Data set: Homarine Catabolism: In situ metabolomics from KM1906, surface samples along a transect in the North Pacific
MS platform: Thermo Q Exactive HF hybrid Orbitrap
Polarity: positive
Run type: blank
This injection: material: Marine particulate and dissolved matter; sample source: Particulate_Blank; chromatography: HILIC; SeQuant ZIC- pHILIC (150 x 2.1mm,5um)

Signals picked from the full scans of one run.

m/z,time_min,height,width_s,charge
445.055,10.72,6.3e5,63,-
181.038,10.72,4.7e5,79,-
312.547,10.72,3.2e5,49,-
421.549,10.72,2.7e5,35,-
473.554,10.72,2.4e5,26,-
310.550,10.72,2.1e5,38,-
471.557,10.74,2.6e5,40,-
71.038,10.74,2.5e5,62,-
340.048,10.75,2.8e6,85,-
391.054,10.75,1.4e6,79,-
420.551,10.75,4.6e5,53,-
558.052,10.75,2.2e5,20,-
94.546,10.77,2.6e5,31,-
552.560,10.78,3.2e5,39,-
712.569,10.78,3.0e5,53,-
311.549,10.78,2.9e5,42,-
289.041,10.78,2.9e5,66,-
337.051,10.78,2.6e5,52,-
395.048,10.80,7.1e5,82,-
608.059,10.80,4.6e5,52,-
664.059,10.80,4.1e5,76,-
364.552,10.80,3.3e5,26,-
715.565,10.80,2.5e5,40,1
739.569,10.80,1.8e5,13,-
551.561,10.80,1.8e5,47,-
741.567,10.80,1.5e5,29,-
446.054,10.81,3.3e6,83,-
656.070,10.81,5.4e5,72,-
525.559,10.81,2.6e5,38,-
580.559,10.81,1.9e5,14,-
738.571,10.81,1.9e5,27,-
550.563,10.81,1.5e5,5,-
118.066,10.84,9.1e5,4,-
313.546,10.84,1.8e5,43,-
577.564,10.84,1.7e5,19,-
179.041,10.86,1.4e6,82,-
604.065,10.86,4.0e5,43,-
365.551,10.86,3.5e5,43,-
153.984,10.86,2.2e5,22,-
75.101,10.86,2.0e5,9,-
